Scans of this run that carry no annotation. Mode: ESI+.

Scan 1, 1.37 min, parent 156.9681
  142.9851 (100%)
  115.9676 (90%)
  116.9797 (85%)
  106.9632 (74%)
  106.9956 (61%)
  133.9766 (60%)
  118.0084 (33%)
  107.9949 (31%)
  98.0919 (30%)
  141.0661 (30%)
  118.9204 (27%)
  108.9900 (25%)
  109.9980 (25%)
  120.9365 (23%)
  146.9702 (23%)
  150.9026 (22%)
  138.9513 (19%)
  107.1197 (5%)

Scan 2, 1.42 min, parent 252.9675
  216.9422 (100%)
  234.9502 (83%)
  198.9339 (62%)
  205.8821 (45%)
  116.9341 (44%)
  115.0585 (43%)
  160.9141 (42%)
  177.9212 (41%)
  156.9572 (36%)
  218.9338 (36%)
  235.9347 (36%)
  236.9446 (33%)
  170.1056 (31%)
  219.9244 (31%)
  183.9096 (29%)
  227.9389 (29%)
  164.9663 (28%)
  200.9215 (28%)
  192.8471 (27%)
  202.9369 (27%)
  232.8510 (15%)
  195.0312 (14%)

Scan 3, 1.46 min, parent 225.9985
  138.9650 (100%)
  156.9775 (85%)
  166.9568 (54%)
  174.9787 (54%)
  114.9561 (51%)
  116.9514 (44%)
  185.9802 (41%)
  184.9529 (40%)
  161.0126 (37%)
  167.9140 (37%)
  120.9510 (37%)
  98.9612 (34%)
  69.0082 (32%)
  184.9716 (31%)
  191.9168 (31%)
  148.9458 (30%)
  152.9540 (28%)
  113.9659 (27%)
  122.9696 (21%)
  101.9474 (18%)
  122.1654 (14%)
  172.0398 (9%)

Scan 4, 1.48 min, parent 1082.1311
  144.0823 (100%)
  161.1050 (94%)
  157.0818 (41%)
  145.0862 (27%)
  167.1051 (26%)
  85.0188 (24%)
  527.9225 (24%)
  160.0643 (23%)
  157.0494 (22%)
  923.6647 (21%)
  103.9506 (20%)
  921.9658 (20%)
  162.1115 (18%)
  965.8490 (16%)
  1059.9395 (16%)
  552.0170 (15%)
  365.3061 (13%)
  944.0092 (13%)
  988.9773 (13%)
  1078.1997 (13%)
  805.6645 (12%)
  841.7061 (12%)

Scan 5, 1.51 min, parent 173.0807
  156.9654 (100%)
  120.9421 (87%)
  138.9552 (44%)
  116.9280 (43%)
  100.9531 (42%)
  134.9431 (37%)
  139.9574 (37%)
  136.9387 (36%)
  95.0875 (35%)
  116.9471 (35%)
  138.9613 (35%)
  105.0718 (26%)
  157.9788 (18%)

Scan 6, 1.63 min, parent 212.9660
  154.9960 (100%)
  168.9730 (98%)
  125.9873 (89%)
  164.9177 (89%)
  138.9631 (87%)
  156.9348 (85%)
  122.9321 (82%)
  122.9674 (69%)
  123.9692 (69%)
  166.9636 (69%)
  135.0794 (65%)
  148.9603 (65%)
  87.9357 (64%)
  194.9033 (64%)
  166.9276 (49%)
  195.9133 (45%)
  120.9562 (40%)

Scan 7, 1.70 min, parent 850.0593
  807.9966 (100%)
  646.2360 (41%)
  719.8976 (34%)
  809.1151 (34%)
  707.1488 (28%)
  809.0038 (28%)
  236.0938 (23%)
  809.4831 (22%)
  53.9374 (22%)
  567.8557 (22%)
  808.1190 (20%)
  814.3887 (20%)
  756.7070 (16%)
  751.9131 (14%)
  808.3000 (14%)
  641.7156 (13%)
  664.7585 (10%)

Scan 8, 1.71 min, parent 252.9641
  216.9421 (100%)
  198.9323 (87%)
  252.9660 (37%)
  234.9484 (33%)
  167.0512 (27%)
  168.9214 (24%)
  211.8970 (23%)
  131.0002 (22%)
  174.9655 (22%)
  99.0761 (21%)
  174.9840 (21%)
  199.9323 (21%)
  200.9281 (21%)
  208.9319 (21%)
  107.0827 (20%)
  119.0507 (20%)
  196.9036 (19%)
  165.9059 (18%)
  120.9541 (18%)
  235.9623 (18%)
  180.9116 (17%)
  167.9218 (16%)

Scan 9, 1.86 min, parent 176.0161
  156.9617 (100%)
  158.9749 (92%)
  138.9529 (69%)
  120.9528 (63%)
  134.9940 (48%)
  138.8741 (40%)
  170.9686 (39%)
  174.1110 (39%)
  147.9541 (38%)
  140.9602 (37%)
  148.9474 (36%)
  125.0865 (35%)
  128.1322 (35%)
  127.9430 (34%)
  120.0889 (33%)
  137.0459 (33%)
  157.9669 (33%)
  134.9385 (32%)
  168.9717 (32%)
  116.9342 (32%)
  140.9543 (30%)
  122.9475 (29%)

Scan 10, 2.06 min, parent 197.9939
  156.9591 (100%)
  175.9794 (74%)
  138.9558 (57%)
  120.9496 (40%)
  150.9590 (40%)
  134.9431 (38%)
  157.9638 (36%)
  140.9575 (35%)
  176.9827 (35%)
  146.9679 (34%)
  139.9598 (34%)
  122.9498 (31%)
  174.9731 (31%)
  128.9467 (28%)
  169.0792 (28%)
  113.9362 (28%)
  158.9660 (28%)
  136.9714 (26%)
  141.9138 (24%)
  177.9797 (19%)

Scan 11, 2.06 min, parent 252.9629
  216.9406 (100%)
  234.9492 (79%)
  194.9146 (38%)
  98.0604 (36%)
  198.9316 (32%)
  235.9552 (29%)
  201.9204 (25%)
  167.9112 (25%)
  134.9454 (24%)
  86.9939 (24%)
  116.9320 (23%)
  151.0030 (22%)
  161.0632 (22%)
  101.9193 (21%)
  149.0163 (21%)
  167.9631 (21%)
  218.9397 (21%)
  120.9563 (20%)
  183.9096 (19%)
  217.9241 (17%)
  152.9586 (17%)
  170.9139 (16%)

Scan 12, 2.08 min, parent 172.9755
  138.9539 (100%)
  118.9269 (45%)
  130.9364 (38%)
  134.9405 (36%)
  154.9589 (36%)
  170.9659 (36%)
  109.0586 (32%)
  156.9571 (31%)
  116.9299 (28%)
  147.0886 (28%)
  128.9648 (24%)
  141.0662 (22%)
  166.9586 (22%)
  157.9588 (19%)
  146.9173 (13%)

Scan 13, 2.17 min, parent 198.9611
  138.9503 (100%)
  156.9615 (65%)
  174.9730 (57%)
  71.1005 (46%)
  158.9886 (45%)
  116.9321 (43%)
  120.9509 (37%)
  83.0703 (33%)
  128.0196 (32%)
  139.9527 (30%)
  116.9753 (28%)
  162.9404 (27%)
  176.9756 (26%)
  175.9833 (25%)
  140.9789 (25%)
  180.9232 (20%)
  176.8981 (13%)
  157.1345 (10%)
  168.9215 (8%)

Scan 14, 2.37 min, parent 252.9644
  216.9417 (100%)
  234.9404 (84%)
  198.9281 (79%)
  234.9496 (70%)
  235.9521 (51%)
  185.8935 (47%)
  221.9333 (45%)
  165.9025 (44%)
  115.0586 (41%)
  181.9178 (38%)
  195.1092 (33%)
  109.1024 (32%)
  180.9234 (32%)
  182.0413 (32%)
  134.9455 (31%)
  183.9151 (31%)
  169.9033 (30%)
  169.0431 (29%)
  252.9633 (29%)
  135.0773 (28%)
  183.0686 (26%)
  244.0965 (26%)

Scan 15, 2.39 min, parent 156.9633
  142.9875 (100%)
  116.9763 (78%)
  124.9752 (75%)
  106.9885 (62%)
  99.9597 (57%)
  114.9775 (54%)
  97.9611 (50%)
  133.9830 (41%)
  88.9578 (39%)
  89.9460 (38%)
  156.9598 (38%)
  116.9385 (36%)
  115.9665 (35%)
  134.9454 (34%)
  118.9248 (28%)
  107.0518 (14%)
  106.9592 (13%)

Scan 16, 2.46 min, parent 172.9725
  156.9668 (100%)
  138.9565 (58%)
  92.8994 (37%)
  47.9715 (36%)
  99.0464 (36%)
  111.9964 (36%)
  100.0831 (34%)
  134.9445 (34%)
  111.0442 (33%)
  157.9587 (33%)
  120.9510 (31%)
  136.0714 (31%)
  122.9476 (30%)
  150.9443 (29%)
  124.9729 (28%)
  116.9750 (27%)
  154.9068 (27%)
  135.9437 (25%)
  155.0828 (25%)
  136.9876 (24%)
  114.9347 (23%)
  116.9384 (22%)

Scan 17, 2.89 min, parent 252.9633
  198.9297 (100%)
  216.9372 (88%)
  234.9457 (56%)
  148.9750 (50%)
  118.0323 (47%)
  138.9257 (45%)
  125.0242 (42%)
  119.0507 (41%)
  112.1102 (40%)
  218.9398 (40%)
  180.9205 (38%)
  200.9115 (38%)
  201.9261 (37%)
  235.9509 (36%)
  201.1237 (35%)
  208.9176 (32%)
  106.9901 (32%)
  124.9930 (32%)
  212.1433 (31%)
  182.9796 (30%)
  215.9521 (30%)
  185.9016 (29%)

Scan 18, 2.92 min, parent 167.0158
  116.9320 (100%)
  106.9839 (41%)
  91.0546 (38%)
  106.9674 (21%)

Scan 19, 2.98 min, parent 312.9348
  276.9091 (100%)
  135.0472 (87%)
  294.9227 (55%)
  252.1851 (44%)
  281.9344 (44%)
  270.8993 (43%)
  236.8437 (42%)
  211.1039 (39%)
  248.8333 (36%)
  255.8807 (36%)
  196.9679 (35%)
  273.8918 (34%)
  265.9007 (33%)
  311.1509 (33%)
  286.9021 (33%)
  183.1170 (32%)
  311.2281 (32%)
  310.1792 (29%)
  277.9118 (29%)
  296.8957 (29%)
  238.9188 (28%)
  259.9144 (26%)

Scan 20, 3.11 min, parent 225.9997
  166.9560 (100%)
  138.9643 (57%)
  156.9695 (57%)
  120.9548 (49%)
  209.0930 (43%)
  114.9603 (35%)
  125.0285 (35%)
  181.9499 (35%)
  184.9673 (35%)
  196.0081 (34%)
  110.9767 (33%)
  124.9729 (33%)
  118.9465 (32%)
  158.9659 (32%)
  212.9150 (30%)
  156.0261 (29%)
  168.9240 (29%)
  118.9248 (28%)
  174.9866 (27%)
  101.9474 (25%)
  180.9606 (25%)
  203.9419 (25%)

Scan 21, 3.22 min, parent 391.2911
  149.0239 (100%)
  150.0286 (66%)
  167.0562 (49%)
  144.0651 (44%)
  315.8834 (40%)
  253.1434 (39%)
  373.1346 (39%)
  336.8905 (38%)
  354.8823 (36%)
  197.9382 (31%)
  338.8807 (29%)
  111.0819 (29%)
  231.1017 (28%)
  245.1359 (24%)

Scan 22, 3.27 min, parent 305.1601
  305.1580 (100%)
  262.9391 (46%)
  245.9156 (34%)
  239.1617 (32%)
  262.1071 (32%)
  133.0997 (32%)
  263.9049 (31%)
  102.0639 (30%)
  172.1311 (30%)
  179.0592 (29%)
  217.9453 (29%)
  212.9614 (29%)
  194.1067 (27%)
  220.9290 (27%)
  192.1042 (27%)
  260.9580 (27%)
  258.0084 (26%)
  240.8730 (25%)
  261.9138 (24%)
  282.9008 (21%)
  227.0892 (18%)
  241.1603 (18%)

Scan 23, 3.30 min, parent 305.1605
  166.0751 (100%)
  178.9501 (100%)
  258.0725 (78%)
  124.9418 (76%)
  198.8550 (76%)
  189.1421 (72%)
  231.9347 (69%)
  262.1781 (67%)
  241.8936 (66%)
  211.9722 (64%)
  216.9417 (64%)
  221.8946 (64%)
  161.0126 (60%)
  193.1126 (60%)
  194.8812 (60%)
  152.9438 (57%)
  143.0851 (55%)
  224.8663 (55%)
  238.8971 (53%)
  163.8867 (48%)

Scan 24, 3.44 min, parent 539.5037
  498.4943 (100%)
  507.4965 (85%)
  442.4923 (66%)
  424.8173 (48%)
  502.8226 (42%)
  386.4775 (39%)
  457.8004 (36%)
  507.9774 (36%)
  451.4896 (34%)
  451.9595 (34%)
  489.4925 (34%)
  300.1832 (33%)
  441.4934 (33%)
  486.7419 (31%)
  401.8360 (30%)
  446.3536 (30%)
  466.1809 (30%)
  480.4568 (29%)
  498.5678 (29%)
  368.9178 (28%)
  497.7726 (28%)
  355.0701 (27%)

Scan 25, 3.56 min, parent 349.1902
  299.9107 (100%)
  231.9013 (94%)
  262.8940 (94%)
  234.9207 (86%)
  160.0392 (82%)
  121.1095 (78%)
  216.9064 (78%)
  126.1504 (73%)
  176.1020 (73%)
  152.1153 (67%)
  229.9414 (65%)
  286.9272 (63%)
  321.4010 (63%)
  179.1045 (59%)
  226.9513 (53%)
  285.2053 (41%)
  286.3560 (20%)

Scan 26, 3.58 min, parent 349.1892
  349.1843 (100%)
  176.8820 (28%)
  318.3894 (24%)
  286.1438 (24%)
  226.9453 (23%)
  337.9142 (23%)
  218.0805 (22%)
  239.8979 (22%)
  324.8785 (22%)
  292.9102 (21%)
  109.1002 (21%)
  170.0588 (21%)
  283.9898 (21%)
  158.9282 (20%)
  264.8953 (20%)
  180.0059 (18%)
  339.2143 (18%)
  270.1331 (18%)
  97.9895 (17%)
  180.8909 (17%)
  283.9462 (16%)
  249.8420 (15%)

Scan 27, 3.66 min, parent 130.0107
  107.7572 (100%)
  116.9341 (91%)
  88.9258 (76%)
  98.9672 (53%)

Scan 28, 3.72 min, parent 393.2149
  393.2090 (100%)
  149.0221 (16%)
  202.0563 (7%)
  183.1198 (6%)
  166.0880 (6%)
  308.1321 (6%)
  274.8843 (6%)
  170.9921 (6%)
  273.1381 (6%)
  123.1177 (5%)
  156.9749 (5%)
  238.0153 (5%)
  241.0772 (5%)
  320.9448 (5%)
  379.3584 (5%)
  337.2564 (5%)
  150.0264 (5%)
  150.0605 (5%)
  318.2584 (5%)
  340.1501 (5%)
  155.0358 (4%)
  192.0631 (4%)

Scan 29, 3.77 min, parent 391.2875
  149.0215 (100%)
  130.0702 (40%)
  150.0337 (34%)
  354.0472 (34%)
  287.9212 (32%)
  209.0443 (28%)
  347.1788 (28%)
  269.9207 (27%)
  67.9197 (26%)
  138.0988 (26%)
  204.0956 (26%)
  321.1230 (24%)
  141.9210 (23%)
  205.1290 (23%)
  212.1173 (21%)
  290.8770 (21%)
  303.9538 (21%)
  315.0319 (21%)
  313.2082 (20%)
  241.8782 (20%)
  330.8540 (20%)
  373.1966 (20%)

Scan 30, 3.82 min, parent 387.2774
  205.1306 (100%)
  178.1216 (33%)
  273.8919 (30%)
  281.8409 (25%)
  97.0756 (23%)
  270.9780 (22%)
  277.1162 (22%)
  299.8800 (22%)
  293.2342 (22%)
  220.8849 (21%)
  129.1028 (21%)
  209.1249 (21%)
  206.1353 (19%)
  149.1015 (19%)
  296.9267 (18%)
  211.0924 (18%)
  170.1421 (17%)
  312.8913 (17%)
  195.1204 (17%)
  127.0374 (16%)
  173.1277 (16%)
  276.0834 (16%)

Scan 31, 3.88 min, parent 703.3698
  310.1790 (100%)
  586.8318 (30%)
  524.0209 (29%)
  223.0943 (28%)
  190.0522 (27%)
  549.7664 (27%)
  669.2878 (26%)
  401.0668 (25%)
  645.9787 (25%)
  231.0840 (24%)
  391.2820 (24%)
  446.1019 (24%)
  624.7133 (24%)
  653.1055 (23%)
  311.2073 (21%)
  482.7898 (21%)
  604.9830 (21%)
  617.9858 (21%)
  213.1187 (19%)
  701.7877 (19%)
  186.0700 (19%)
  371.1081 (19%)

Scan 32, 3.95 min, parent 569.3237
  179.0621 (100%)
  547.2210 (98%)
  384.3443 (93%)
  501.2113 (91%)
  299.1945 (87%)
  428.4928 (84%)
  488.2935 (84%)
  215.1339 (80%)
  419.3220 (75%)
  396.3493 (71%)
  259.1257 (67%)
  363.1870 (67%)
  392.8463 (67%)
  359.0569 (65%)
  567.2964 (65%)
  312.1629 (62%)
  343.1704 (60%)
  356.9104 (58%)
  471.0973 (55%)
  481.1859 (55%)
  393.2883 (53%)
  456.3114 (53%)

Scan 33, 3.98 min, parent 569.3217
  569.3141 (100%)
  396.8528 (11%)
  478.1174 (9%)
  533.7611 (9%)
  420.8600 (9%)
  131.0869 (9%)
  464.2796 (8%)
  481.2690 (8%)
  179.0648 (8%)
  373.2737 (8%)
  489.2309 (8%)
  491.0155 (7%)
  198.9984 (7%)
  567.2161 (7%)
  153.9079 (7%)
  319.1539 (7%)
  472.9266 (7%)
  567.3213 (7%)
  397.0312 (7%)
  460.2315 (6%)
  386.1571 (6%)
  382.8437 (6%)

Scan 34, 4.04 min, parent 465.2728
  265.1222 (100%)
  368.9674 (96%)
  236.0387 (88%)
  383.3731 (79%)
  123.0866 (75%)
  144.0676 (75%)
  249.1285 (75%)
  229.1274 (71%)
  233.2126 (70%)
  361.8150 (70%)
  463.2479 (68%)
  347.8650 (64%)
  179.0700 (63%)
  303.9502 (59%)
  320.1428 (57%)
  339.2915 (55%)
  410.8631 (55%)
  314.2091 (54%)
  400.9866 (54%)
  406.0362 (54%)
  284.2919 (52%)
  418.9957 (52%)

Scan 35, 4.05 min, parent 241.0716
  143.0729 (100%)
  192.9771 (51%)
  171.9119 (45%)
  164.9245 (43%)
  176.8979 (43%)
  189.9230 (39%)
  82.0286 (38%)
  61.8985 (38%)
  120.0757 (38%)
  222.9216 (37%)
  202.9852 (34%)
  109.0649 (30%)
  169.0275 (27%)
  156.9947 (24%)
  213.9153 (20%)
  144.0629 (14%)
  114.9539 (13%)

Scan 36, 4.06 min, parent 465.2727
  465.2675 (100%)
  379.1604 (47%)
  463.3061 (39%)
  226.8824 (38%)
  405.2024 (38%)
  164.9177 (36%)
  227.1433 (36%)
  355.8731 (36%)
  348.9832 (35%)
  377.2135 (35%)
  386.0003 (34%)
  330.8719 (33%)
  339.8086 (33%)
  433.2436 (33%)
  200.8781 (32%)
  367.1079 (32%)
  463.2761 (32%)
  374.9016 (31%)
  431.4557 (31%)
  177.1124 (29%)
  282.1716 (29%)
  350.8783 (29%)

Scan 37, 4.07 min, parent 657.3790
  657.3693 (100%)
  561.8104 (19%)
  185.1181 (17%)
  397.2014 (17%)
  191.1098 (17%)
  228.1282 (14%)
  315.1412 (14%)
  527.7218 (14%)
  655.3664 (14%)
  596.7372 (13%)
  193.0904 (13%)
  540.7635 (13%)
  626.2357 (13%)
  655.4160 (13%)
  524.2755 (12%)
  540.3331 (12%)
  415.2195 (12%)
  229.1485 (11%)
  486.0264 (11%)
  514.7173 (11%)
  537.2379 (11%)
  260.1550 (11%)

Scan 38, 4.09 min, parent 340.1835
  340.1852 (100%)
  158.0938 (45%)
  121.0920 (37%)
  255.0789 (32%)
  337.6765 (30%)
  132.0410 (29%)
  243.1488 (28%)
  270.9384 (27%)
  309.8986 (27%)
  177.1150 (25%)
  228.0921 (24%)
  156.1404 (23%)
  182.0250 (22%)
  323.2341 (21%)
  117.0547 (21%)
  312.1064 (21%)
  205.1317 (20%)
  304.9676 (20%)
  338.1924 (20%)
  159.1014 (20%)
  134.0912 (19%)
  275.0358 (19%)

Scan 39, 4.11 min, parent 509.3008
  370.9004 (100%)
  453.7084 (100%)
  498.6919 (84%)
  418.3317 (83%)
  474.7758 (73%)
  468.1939 (70%)
  366.0065 (68%)
  173.0148 (67%)
  207.0603 (67%)
  326.2072 (65%)
  389.9164 (65%)
  394.7931 (65%)
  484.8027 (65%)
  122.9453 (63%)
  227.0622 (63%)
  240.1045 (60%)
  212.1432 (59%)
  237.1100 (59%)
  252.9630 (54%)
  311.8848 (52%)
  325.1871 (51%)
  289.1346 (49%)

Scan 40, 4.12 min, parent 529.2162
  321.1259 (100%)
  322.1256 (77%)
  339.1520 (54%)
  277.1306 (40%)
  136.0745 (39%)
  367.8632 (31%)
  439.1919 (31%)
  248.1241 (27%)
  338.1565 (27%)
  310.0912 (24%)
  440.2107 (24%)
  236.1058 (24%)
  420.0677 (24%)
  428.3152 (24%)
  291.1245 (23%)
  467.1941 (23%)
  332.0821 (22%)
  320.9337 (22%)
  278.1330 (21%)
  307.1054 (21%)
  314.0784 (21%)
  428.2163 (21%)

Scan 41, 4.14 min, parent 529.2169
  321.1253 (100%)
  338.1534 (30%)
  146.0683 (22%)
  322.1226 (22%)
  502.2162 (15%)
  456.2108 (15%)
  501.2266 (15%)
  484.1797 (14%)
  252.1376 (13%)
  512.4622 (12%)
  517.9148 (12%)
  277.1284 (11%)
  318.9047 (11%)
  258.0949 (11%)
  341.3550 (11%)
  205.1285 (11%)
  339.1375 (11%)
  466.1852 (10%)
  496.1693 (10%)
  501.7994 (10%)
  458.2094 (10%)
  219.1017 (10%)

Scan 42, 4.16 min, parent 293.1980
  212.0955 (100%)
  230.1040 (43%)
  239.1107 (33%)
  114.0922 (31%)
  257.1165 (29%)
  153.0644 (24%)
  194.0862 (23%)
  175.1156 (23%)
  160.1299 (20%)
  258.8949 (20%)
  184.1202 (19%)
  283.1789 (19%)
  157.0571 (19%)
  167.0692 (19%)
  211.1299 (19%)
  242.9472 (19%)
  171.0692 (18%)
  276.9007 (17%)
  207.1216 (17%)
  109.0857 (16%)
  96.9912 (16%)
  248.1084 (16%)

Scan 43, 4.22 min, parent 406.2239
  283.9094 (100%)
  377.3526 (70%)
  178.1124 (64%)
  315.2330 (62%)
  392.2190 (62%)
  177.1097 (60%)
  348.8196 (59%)
  134.0935 (58%)
  188.1082 (58%)
  298.6883 (58%)
  194.0845 (56%)
  404.1893 (54%)
  142.1201 (53%)
  227.0293 (53%)
  294.8516 (53%)
  355.4114 (53%)
  357.8658 (53%)
  388.2452 (52%)
  234.0887 (51%)
  266.7450 (51%)
  144.0771 (49%)
  370.8967 (49%)

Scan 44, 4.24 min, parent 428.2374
  330.9443 (100%)
  188.1069 (97%)
  341.1710 (95%)
  229.1303 (94%)
  144.0745 (92%)
  111.1407 (85%)
  277.1093 (84%)
  320.8839 (82%)
  282.1214 (81%)
  425.7201 (81%)
  174.0610 (79%)
  175.0919 (77%)
  293.1453 (74%)
  389.6729 (74%)
  102.0640 (73%)
  299.2011 (73%)
  140.0303 (69%)
  321.3618 (69%)
  358.3441 (69%)
  375.9504 (69%)
  425.2274 (69%)
  227.0863 (68%)

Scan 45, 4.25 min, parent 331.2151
  146.0620 (100%)
  190.9447 (89%)
  107.0497 (87%)
  220.1783 (85%)
  128.1051 (82%)
  110.0648 (80%)
  291.8960 (80%)
  226.1604 (78%)
  249.8640 (78%)
  323.8678 (76%)
  225.1200 (74%)
  258.9205 (74%)
  228.0230 (72%)
  278.9079 (70%)
  215.9139 (67%)
  229.0761 (67%)
  260.0554 (67%)
  169.1025 (61%)
  329.1870 (61%)
  240.1786 (57%)
  272.8781 (48%)
  201.9571 (41%)

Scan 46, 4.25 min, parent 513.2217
  321.1189 (100%)
  278.1373 (43%)
  322.1287 (42%)
  418.8245 (36%)
  338.1525 (35%)
  468.1954 (34%)
  355.7980 (31%)
  350.3602 (29%)
  217.0824 (27%)
  306.8579 (27%)
  377.8786 (27%)
  291.1009 (27%)
  377.8051 (27%)
  407.1799 (27%)
  390.8131 (26%)
  175.0840 (25%)
  356.8537 (25%)
  332.1148 (24%)
  120.0779 (24%)
  249.1001 (24%)
  433.1482 (24%)
  359.9887 (22%)

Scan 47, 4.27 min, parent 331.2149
  206.8856 (100%)
  329.2000 (95%)
  196.8895 (76%)
  131.0890 (71%)
  163.0164 (71%)
  261.8848 (69%)
  272.9568 (66%)
  261.9073 (61%)
  135.0031 (60%)
  189.0325 (60%)
  51.9118 (58%)
  132.9895 (56%)
  161.0732 (45%)
  302.9688 (45%)
  221.0296 (44%)
  306.9833 (37%)
  314.2301 (37%)
  234.0764 (32%)

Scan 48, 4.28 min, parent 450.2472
  447.2536 (100%)
  124.0822 (79%)
  409.4399 (77%)
  166.0929 (73%)
  379.0129 (72%)
  194.1178 (65%)
  391.9903 (65%)
  408.1602 (65%)
  140.1457 (63%)
  395.1926 (63%)
  310.1298 (62%)
  415.8603 (62%)
  447.7462 (62%)
  310.0106 (61%)
  144.0771 (59%)
  334.8770 (59%)
  447.3499 (59%)
  232.1317 (58%)
  396.3329 (58%)
  406.0920 (56%)
  333.8471 (54%)
  362.1518 (54%)

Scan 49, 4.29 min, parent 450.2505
  391.2655 (100%)
  356.8723 (86%)
  303.1143 (75%)
  447.2402 (74%)
  299.9829 (71%)
  447.2915 (71%)
  342.9525 (69%)
  144.1058 (68%)
  330.9115 (68%)
  448.2686 (65%)
  400.7990 (62%)
  350.8669 (60%)
  133.0857 (58%)
  159.0687 (58%)
  296.2338 (58%)
  335.1794 (58%)
  144.0771 (57%)
  267.1026 (57%)
  381.0149 (51%)
  413.2586 (51%)
  156.0807 (50%)
  235.1160 (50%)

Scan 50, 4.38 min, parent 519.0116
  507.4971 (100%)
  516.7844 (92%)
  498.4869 (61%)
  331.9915 (43%)
  466.2452 (40%)
  435.9030 (39%)
  498.9677 (32%)
  442.4850 (31%)
  427.3808 (30%)
  451.4793 (30%)
  517.1540 (29%)
  183.1384 (28%)
  299.1529 (28%)
  386.4774 (28%)
  386.9862 (28%)
  428.4059 (28%)
  382.8199 (27%)
  441.4682 (27%)
  517.2910 (27%)
  140.1411 (27%)
  205.1347 (27%)
  315.1447 (27%)

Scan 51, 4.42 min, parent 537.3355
  336.3979 (100%)
  136.9924 (98%)
  372.9312 (95%)
  353.1339 (92%)
  373.8697 (92%)
  245.9626 (90%)
  196.9539 (79%)
  392.9528 (79%)
  137.9889 (74%)
  412.1067 (72%)
  423.2067 (70%)
  350.1258 (69%)
  361.1075 (69%)
  396.2224 (69%)
  480.1123 (69%)
  153.9967 (67%)
  374.8979 (67%)
  498.4835 (67%)
  321.9402 (66%)
  377.1750 (66%)
  220.9322 (64%)
  433.9514 (62%)

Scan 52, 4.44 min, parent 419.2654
  419.2643 (100%)
  207.0117 (30%)
  344.8573 (28%)
  234.8904 (28%)
  315.9438 (25%)
  198.1204 (24%)
  250.9475 (24%)
  174.9366 (23%)
  223.1416 (23%)
  299.1151 (23%)
  397.8403 (23%)
  277.9151 (22%)
  176.8927 (22%)
  189.0901 (22%)
  359.3509 (22%)
  132.0776 (21%)
  187.0893 (21%)
  207.0919 (20%)
  293.8888 (20%)
  372.8504 (20%)
  376.1783 (20%)
  311.0771 (19%)

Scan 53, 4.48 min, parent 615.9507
  308.9053 (100%)
  310.9025 (65%)
  251.1454 (41%)
  502.9933 (39%)
  234.1284 (38%)
  243.9814 (35%)
  581.9147 (35%)
  390.8920 (33%)
  475.5702 (33%)
  424.3334 (32%)
  458.9671 (32%)
  499.9955 (28%)
  371.1960 (27%)
  422.9849 (27%)
  443.0464 (27%)
  503.9865 (27%)
  530.8448 (27%)
  361.1340 (26%)
  501.9899 (26%)
  515.7702 (26%)
  437.9085 (26%)
  170.1238 (25%)

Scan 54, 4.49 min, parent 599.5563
  460.4123 (100%)
  438.9587 (49%)
  293.1523 (48%)
  382.8357 (45%)
  321.1336 (42%)
  143.0851 (39%)
  495.7898 (39%)
  220.9440 (38%)
  334.9174 (36%)
  461.4146 (36%)
  492.3700 (36%)
  520.8134 (35%)
  516.3715 (33%)
  529.3326 (33%)
  239.1773 (31%)
  353.0965 (30%)
  375.3065 (30%)
  487.4351 (29%)
  227.9119 (26%)
  412.8545 (26%)
  414.2833 (26%)
  454.3916 (23%)

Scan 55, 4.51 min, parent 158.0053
  133.9830 (100%)
  106.9639 (97%)
  97.9601 (93%)
  142.9851 (55%)
  134.9407 (38%)
  121.0964 (37%)
  90.0819 (36%)
  118.9660 (36%)
  143.0726 (35%)
  100.9411 (29%)
  116.9320 (27%)
  106.0021 (26%)

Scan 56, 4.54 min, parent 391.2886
  389.2512 (100%)
  149.0244 (44%)
  150.0287 (29%)
  94.9730 (15%)
  389.2916 (14%)
  138.9701 (13%)
  370.8699 (13%)
  121.1029 (12%)
  250.9002 (12%)
  177.0965 (12%)
  295.9189 (11%)
  140.1411 (11%)
  263.7337 (11%)
  279.0276 (11%)
  287.9243 (11%)
  151.1473 (10%)
  207.0747 (10%)
  252.0996 (10%)
  167.9940 (10%)
  257.1269 (10%)
  361.2662 (10%)
  360.2644 (10%)

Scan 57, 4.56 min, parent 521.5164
  498.4958 (100%)
  442.4727 (43%)
  466.8474 (40%)
  498.9885 (39%)
  404.4893 (38%)
  444.9589 (36%)
  452.5141 (36%)
  510.0078 (36%)
  150.0751 (35%)
  443.4865 (34%)
  451.4854 (34%)
  137.0762 (33%)
  212.1028 (33%)
  413.0770 (33%)
  413.2712 (33%)
  428.8101 (33%)
  437.1509 (33%)
  510.7562 (31%)
  489.4951 (31%)
  499.7152 (31%)
  274.1422 (30%)
  389.3432 (29%)

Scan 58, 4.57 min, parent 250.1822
  216.9411 (100%)
  120.9322 (48%)
  198.9225 (47%)
  234.9470 (47%)
  144.0844 (44%)
  174.9525 (43%)
  194.9097 (41%)
  148.9872 (37%)
  166.9586 (36%)
  210.1305 (32%)
  173.0831 (31%)
  138.9562 (27%)

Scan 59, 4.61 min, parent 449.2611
  449.2605 (100%)
  403.3657 (43%)
  446.2528 (41%)
  335.1834 (34%)
  307.1545 (33%)
  396.0204 (33%)
  153.0842 (33%)
  400.0945 (31%)
  289.1382 (30%)
  123.0425 (29%)
  412.8667 (29%)
  447.2617 (29%)
  447.2722 (29%)
  180.0675 (27%)
  338.8774 (27%)
  213.1301 (26%)
  446.2855 (25%)
  412.2885 (24%)
  446.2234 (24%)
  248.9621 (24%)
  344.9165 (24%)
  368.9599 (24%)

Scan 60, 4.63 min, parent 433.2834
  242.9938 (100%)
  289.9205 (100%)
  307.3606 (89%)
  366.8641 (87%)
  144.0223 (80%)
  321.2050 (78%)
  120.0649 (76%)
  402.8542 (76%)
  112.0027 (74%)
  286.9831 (74%)
  359.2454 (74%)
  276.2123 (72%)
  251.0517 (69%)
  414.1983 (65%)
  431.2906 (65%)
  319.1430 (63%)
  365.9612 (63%)
  357.1059 (61%)
  358.8419 (61%)
  234.1224 (59%)
  284.8595 (59%)
  302.8548 (59%)

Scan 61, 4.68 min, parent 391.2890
  149.0236 (100%)
  389.2556 (45%)
  173.1251 (39%)
  332.8665 (39%)
  280.1195 (35%)
  320.8985 (33%)
  237.0950 (32%)
  150.0337 (31%)
  253.8664 (30%)
  70.9580 (30%)
  197.0938 (29%)
  331.0932 (29%)
  387.1159 (28%)
  286.2150 (28%)
  308.8733 (28%)
  191.1017 (26%)
  331.0425 (26%)
  288.9692 (26%)
  298.8986 (26%)
  140.1460 (25%)
  278.1509 (25%)
  167.0359 (23%)

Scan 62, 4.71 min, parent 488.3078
  436.2610 (100%)
  462.9211 (100%)
  448.2441 (95%)
  218.8958 (82%)
  392.8228 (82%)
  229.1156 (78%)
  373.8776 (76%)
  398.2815 (76%)
  410.8675 (76%)
  314.8519 (75%)
  327.0458 (73%)
  383.1241 (73%)
  362.9672 (71%)
  410.8373 (71%)
  169.0975 (69%)
  295.1152 (69%)
  322.0869 (69%)
  350.8526 (69%)
  357.0835 (69%)
  430.8322 (69%)
  398.8377 (67%)
  288.8677 (64%)

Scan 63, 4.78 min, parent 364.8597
  140.1430 (100%)
  252.1578 (34%)
  278.8952 (34%)
  327.8631 (33%)
  278.8581 (32%)
  322.2866 (31%)
  264.8630 (30%)
  166.1212 (27%)
  219.1665 (27%)
  317.1407 (23%)
  259.1223 (23%)
  162.1258 (22%)
  196.1029 (22%)
  141.1466 (22%)
  293.1283 (22%)
  117.0913 (21%)
  243.9689 (21%)
  308.7680 (21%)
  317.0591 (21%)
  320.9338 (20%)
  363.1299 (20%)
  163.1080 (20%)

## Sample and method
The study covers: Acropora, Porites
Mass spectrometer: maXis
Study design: Coral holobionts on remote reef islands were sampled along transects across the interface with competing algae or other corals. Samples A to E run from coral, through the interaction zone, into the competitor. The study tests how self versus non-self interactions change the coral metabolome.
Method: maXis qTOF positive mode
Material: coral or algae tissue disc
Transect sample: B
Setting: Starbuck island
Extract: 70% methanol
Project: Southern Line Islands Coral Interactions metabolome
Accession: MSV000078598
